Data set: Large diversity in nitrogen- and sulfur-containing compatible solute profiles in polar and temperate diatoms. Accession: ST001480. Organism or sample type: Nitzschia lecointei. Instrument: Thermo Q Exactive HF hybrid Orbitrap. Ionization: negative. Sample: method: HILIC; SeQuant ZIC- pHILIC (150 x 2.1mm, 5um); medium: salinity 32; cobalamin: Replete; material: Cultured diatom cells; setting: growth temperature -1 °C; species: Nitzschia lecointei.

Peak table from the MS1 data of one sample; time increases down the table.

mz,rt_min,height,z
367.036,13.47,2.1e5,-
61.004,13.49,3.3e5,-
97.979,13.49,3.1e5,-
142.972,13.52,4.6e5,-
92.024,13.54,6.0e5,-
122.035,13.54,5.6e5,-
66.009,13.54,5.2e5,-
175.062,13.54,3.4e5,-
147.067,13.54,3.4e5,-
108.019,13.54,3.2e5,-
138.970,13.54,2.1e5,-
161.082,13.54,1.2e5,-
171.067,13.55,6.7e5,-
134.035,13.55,5.6e5,-
121.051,13.55,5.4e5,-
238.945,13.55,5.1e5,-
157.051,13.55,4.8e5,-
150.066,13.55,4.5e5,-
124.051,13.55,3.0e5,-
177.078,13.55,2.8e5,-
137.035,13.55,2.0e5,-
137.040,13.55,1.9e5,-
91.021,13.55,1.1e5,-
362.051,13.57,2.2e5,-
259.023,13.58,6.5e5,-
259.840,13.60,1.4e5,-
107.024,13.62,4.9e5,-
236.884,13.62,3.6e5,-
60.957,13.62,2.6e5,-
373.057,13.62,2.2e5,-
226.054,13.63,3.4e5,-
138.937,13.63,2.5e5,-
254.894,13.65,2.5e5,-
227.492,13.66,5.2e5,-
218.894,13.66,3.0e5,-
97.047,13.68,4.6e5,-
60.947,13.68,4.6e5,-
96.888,13.68,4.6e5,-
314.876,13.69,4.3e5,-
213.073,13.69,3.1e5,-
194.876,13.69,2.3e5,-
198.927,13.71,4.2e5,-
158.008,13.71,3.9e5,-
61.037,13.71,3.1e5,-
60.957,13.73,3.5e5,-
198.919,13.74,6.2e5,-
81.952,13.76,6.2e5,-
100.959,13.76,4.8e5,-
227.496,13.76,4.6e5,-
218.905,13.76,4.0e5,-
332.838,13.76,3.4e5,-
137.940,13.77,4.2e5,-
195.630,13.77,2.2e5,-
95.951,13.79,5.1e5,-
88.003,13.79,3.1e5,-
61.036,13.80,3.1e5,-
75.008,13.80,2.5e5,-
60.869,13.83,6.7e5,-
61.027,13.85,3.7e5,-
217.897,13.85,2.9e5,-
232.874,13.87,5.6e5,-
254.895,13.88,2.5e5,-
152.917,13.90,6.7e5,-
196.885,13.90,2.8e5,-
215.074,13.90,2.5e5,-
128.034,13.91,6.9e5,-
99.019,13.93,1.7e5,-
60.869,13.94,7.2e5,-
138.937,13.94,3.4e5,-
131.035,13.96,5.6e5,-
220.939,13.96,3.2e5,-
118.040,13.98,4.8e5,-
133.051,13.98,4.3e5,-
434.814,13.98,2.4e5,-
158.008,13.99,4.0e5,-
117.018,13.99,2.3e5,-
61.010,13.99,1.7e5,-
60.947,14.01,4.4e5,-
61.005,14.01,2.5e5,-
89.013,14.01,1.4e5,-
146.024,14.01,1.2e5,-
91.021,14.03,9.2e4,-
61.036,14.06,2.9e5,-
128.967,14.06,1.8e5,-
60.967,14.07,6.5e5,-
165.040,14.07,6.2e5,-
209.030,14.07,4.0e5,-
238.879,14.07,1.2e5,-
144.056,14.09,2.5e5,-
149.008,14.09,1.7e5,-
301.163,14.11,5.1e5,-
115.075,14.11,1.5e5,-
101.060,14.11,1.1e5,-
212.989,14.12,2.4e5,-
61.115,14.14,5.3e5,-
111.008,14.14,4.8e5,-
283.265,14.14,2.2e5,-
171.012,14.14,9.6e4,-
60.973,14.15,1.4e5,-
231.000,14.15,1.2e5,-
126.988,14.17,1.5e5,-
61.010,14.17,1.4e5,-
227.490,14.18,1.6e5,-
206.163,14.18,1.3e5,-
129.018,14.18,1.0e5,-
148.051,14.20,5.1e5,-
200.094,14.20,1.1e5,-
110.043,14.20,9.9e4,-
122.035,14.22,5.0e5,-
611.145,14.22,4.5e5,-
107.024,14.22,4.5e5,-
185.083,14.22,1.4e5,-
173.008,14.22,1.1e5,-
237.125,14.23,1.1e5,-
156.942,14.23,9.0e4,-
94.029,14.25,1.3e5,-
112.998,14.25,1.2e5,-
133.013,14.27,1.5e5,-
165.078,14.28,1.2e5,-
123.901,14.28,1.0e5,-
201.078,14.30,1.6e5,-
139.050,14.30,1.4e5,-
89.023,14.30,1.3e5,-
91.021,14.30,1.3e5,-
84.019,14.30,1.2e5,-
108.039,14.30,1.1e5,-
163.062,14.31,7.0e5,-
138.066,14.31,2.9e5,-
190.073,14.31,2.3e5,-
114.019,14.31,2.2e5,-
337.907,14.31,2.0e5,-
161.083,14.31,1.9e5,-
108.056,14.31,1.9e5,-
305.069,14.31,1.9e5,-
189.040,14.31,1.5e5,-
162.078,14.33,1.4e5,-
612.148,14.33,1.3e5,-
164.082,14.33,1.0e5,-
60.947,14.36,3.2e5,-
103.998,14.36,1.4e5,-
228.089,14.36,1.1e5,-
121.051,14.38,7.2e5,-
60.869,14.38,5.2e5,-
186.078,14.38,4.3e5,-
210.078,14.38,1.7e5,-
183.067,14.38,1.6e5,-
194.931,14.38,1.0e5,-
143.107,14.39,1.2e5,-
238.879,14.39,1.0e5,-
97.958,14.39,9.9e4,-
61.001,14.41,4.3e5,-
82.040,14.42,6.4e5,-
65.997,14.42,5.6e5,-
110.035,14.42,5.2e5,-
90.009,14.42,4.6e5,-
93.008,14.42,4.3e5,-
108.019,14.42,4.1e5,-
177.078,14.42,3.5e5,-
99.019,14.42,3.5e5,-
137.035,14.42,3.0e5,-
161.046,14.42,2.7e5,-
111.019,14.42,2.6e5,-
96.056,14.42,2.6e5,-
172.062,14.42,2.5e5,-
175.024,14.42,2.4e5,-
134.071,14.42,2.2e5,-
116.024,14.42,2.2e5,-
96.008,14.42,2.2e5,-
133.040,14.42,2.1e5,-
158.046,14.42,1.7e5,-
174.067,14.42,1.5e5,-
139.050,14.42,1.3e5,-
72.008,14.42,1.2e5,-
72.992,14.42,1.1e5,-
192.910,14.42,1.1e5,-
61.115,14.44,5.7e5,-
133.984,14.44,1.0e5,-
176.932,14.49,2.5e5,-
209.009,14.49,1.3e5,-
115.039,14.49,1.3e5,-
96.976,14.49,1.0e5,-
114.935,14.50,1.4e5,-
123.901,14.50,8.9e4,-
86.024,14.52,3.7e5,-
95.979,14.52,1.6e5,-
100.039,14.52,1.3e5,-
150.030,14.52,9.9e4,-
127.050,14.52,9.7e4,-
122.035,14.54,7.2e5,-
68.013,14.54,7.2e5,-
118.040,14.54,6.8e5,-
82.029,14.54,6.8e5,-
130.040,14.54,6.5e5,-
134.035,14.54,6.0e5,-
150.066,14.54,5.9e5,-
157.051,14.54,5.5e5,-
159.067,14.54,5.2e5,-
133.051,14.54,5.1e5,-
175.062,14.54,5.1e5,-
123.055,14.54,4.5e5,-
95.024,14.54,4.3e5,-
124.051,14.54,3.8e5,-
189.078,14.54,3.7e5,-
147.067,14.54,3.7e5,-
110.035,14.54,3.6e5,-
121.040,14.54,3.5e5,-
138.066,14.54,3.3e5,-
162.067,14.54,3.3e5,-
125.035,14.54,3.3e5,-
111.055,14.54,2.9e5,-
187.062,14.54,2.9e5,-
69.008,14.54,2.5e5,-
198.078,14.54,2.5e5,-
160.051,14.54,2.0e5,-
140.046,14.54,2.0e5,-
135.055,14.54,2.0e5,-
166.061,14.54,2.0e5,-
152.046,14.54,1.7e5,-
165.078,14.54,1.7e5,-
89.013,14.54,1.6e5,-
238.870,14.54,1.6e5,-
138.030,14.54,1.6e5,-
164.082,14.54,1.4e5,-
171.067,14.55,6.0e5,-
136.939,14.55,4.4e5,-
60.979,14.55,4.1e5,-
149.046,14.55,3.7e5,-
240.871,14.55,2.1e5,-
119.024,14.55,2.0e5,-
225.089,14.55,1.6e5,-
94.029,14.55,1.4e5,-
242.873,14.55,1.0e5,-
148.952,14.55,9.7e4,-
102.055,14.55,8.7e4,-
237.871,14.57,1.7e5,-
234.872,14.57,1.6e5,-
164.046,14.57,1.4e5,-
236.871,14.57,1.3e5,-
194.931,14.57,9.5e4,-
97.040,14.58,2.2e5,-
61.010,14.58,1.8e5,-
60.973,14.58,1.4e5,-
135.067,14.58,1.3e5,-
239.871,14.58,1.2e5,-
85.028,14.60,8.0e4,-
61.004,14.62,2.4e5,-
117.018,14.62,2.0e5,-
117.928,14.62,1.5e5,-
283.637,14.63,7.8e4,-
143.107,14.65,1.2e5,-
80.011,14.65,1.2e5,-
190.974,14.65,1.1e5,-
202.073,14.66,2.7e5,-
227.497,14.66,1.2e5,-
171.012,14.66,1.1e5,-
210.908,14.66,1.1e5,-
163.062,14.68,6.5e5,-
122.035,14.68,6.1e5,-
148.051,14.68,6.1e5,-
123.055,14.68,5.4e5,-
82.029,14.68,5.0e5,-
175.062,14.68,4.6e5,-
150.066,14.68,4.1e5,-
133.040,14.68,3.1e5,-
146.072,14.68,3.0e5,-
146.035,14.68,2.8e5,-
160.051,14.68,2.7e5,-
89.013,14.68,2.5e5,-
173.083,14.68,2.4e5,-
173.046,14.68,2.4e5,-
161.046,14.68,2.3e5,-
119.024,14.68,2.1e5,-
184.062,14.68,1.9e5,-
156.056,14.68,1.3e5,-
166.061,14.68,1.0e5,-
162.078,14.68,8.4e4,-
60.957,14.69,3.2e5,-
386.034,14.69,3.1e5,-
194.905,14.73,2.3e5,-
61.998,14.73,2.0e5,-
190.073,14.76,1.6e5,-
133.059,14.76,1.2e5,-
134.035,14.77,7.2e5,-
216.089,14.77,2.2e5,-
213.074,14.77,1.6e5,-
100.039,14.77,1.4e5,-
112.039,14.77,9.7e4,-
234.923,14.77,8.7e4,-
157.012,14.77,7.9e4,-
134.981,14.79,1.4e5,-
214.077,14.79,9.1e4,-
114.935,14.81,1.8e5,-
61.115,14.82,6.8e5,-
115.039,14.82,1.5e5,-
91.021,14.82,1.2e5,-
89.023,14.82,1.2e5,-
87.044,14.82,9.3e4,-
404.132,14.84,2.5e5,-
166.054,14.85,1.7e5,-
60.978,14.88,2.7e5,-
61.027,14.88,2.6e5,-
60.967,14.93,7.0e5,-
61.017,14.93,5.4e5,-
134.071,14.93,1.1e5,-
191.057,14.93,1.0e5,-
61.027,14.95,3.6e5,-
114.019,14.96,1.9e5,-
194.930,14.96,1.5e5,-
133.059,14.96,1.1e5,-
227.493,14.99,2.3e5,-
141.001,15.01,9.4e4,-
133.984,15.03,1.3e5,-
88.003,15.04,1.7e5,-
89.013,15.04,1.7e5,-
123.019,15.04,1.3e5,-
130.040,15.06,6.3e5,-
61.002,15.06,6.1e5,-
118.040,15.06,5.8e5,-
157.051,15.06,5.5e5,-
210.078,15.06,8.7e4,-
234.923,15.07,1.0e5,-
105.935,15.09,9.3e4,-
84.008,15.10,1.4e5,-
94.029,15.10,1.1e5,-
210.908,15.12,1.4e5,-
171.012,15.14,1.4e5,-
188.954,15.14,1.1e5,-
60.957,15.15,2.8e5,-
242.904,15.15,1.1e5,-
190.974,15.17,1.7e5,-
238.949,15.17,1.1e5,-
120.056,15.19,7.0e5,-
187.062,15.19,2.8e5,-
202.073,15.19,2.7e5,-
166.062,15.19,1.4e5,-
164.046,15.19,1.2e5,-
214.081,15.20,2.4e5,-
112.998,15.20,1.5e5,-
61.017,15.22,2.2e5,-
60.978,15.22,1.9e5,-
67.029,15.22,1.5e5,-
73.028,15.22,1.4e5,-
143.107,15.23,1.4e5,-
150.030,15.23,9.8e4,-
172.976,15.26,1.7e5,-
107.037,15.28,1.3e5,-
101.060,15.28,1.2e5,-
114.935,15.29,1.5e5,-
117.928,15.29,1.3e5,-
115.075,15.31,1.3e5,-
139.051,15.31,1.2e5,-
108.039,15.33,1.2e5,-
123.019,15.33,1.1e5,-
210.908,15.33,9.3e4,-
138.030,15.33,8.3e4,-
60.974,15.34,1.9e5,-
87.019,15.34,1.4e5,-
158.993,15.34,1.1e5,-
115.003,15.34,8.7e4,-
60.869,15.38,6.5e5,-
82.029,15.38,4.6e5,-
132.983,15.39,4.0e5,-
116.024,15.41,2.2e5,-
89.013,15.41,2.2e5,-
198.078,15.41,2.0e5,-
60.979,15.42,2.6e5,-
206.952,15.42,1.7e5,-
90.009,15.44,3.9e5,-
134.981,15.44,1.7e5,-
185.083,15.45,1.5e5,-
203.094,15.45,1.4e5,-
202.073,15.47,2.0e5,-
249.970,15.47,1.5e5,-
60.869,15.48,6.0e5,-
60.947,15.48,4.4e5,-
61.036,15.48,3.2e5,-
210.078,15.50,1.7e5,-
183.067,15.50,1.7e5,-
139.051,15.50,1.6e5,-
158.047,15.50,1.4e5,-
228.089,15.50,1.3e5,-
169.051,15.50,1.2e5,-
61.027,15.53,3.0e5,-
174.067,15.53,9.7e4,-
146.024,15.53,7.3e4,-
141.001,15.55,1.6e5,-
108.056,15.55,1.4e5,-
133.984,15.55,1.3e5,-
72.992,15.55,1.3e5,-
73.028,15.55,1.1e5,-
148.952,15.55,1.0e5,-
191.093,15.55,9.7e4,-
82.040,15.56,6.9e5,-
110.035,15.56,4.2e5,-
138.066,15.56,3.9e5,-
162.067,15.56,3.4e5,-
189.078,15.56,3.3e5,-
149.046,15.56,3.2e5,-
97.040,15.56,2.7e5,-
67.029,15.56,2.5e5,-
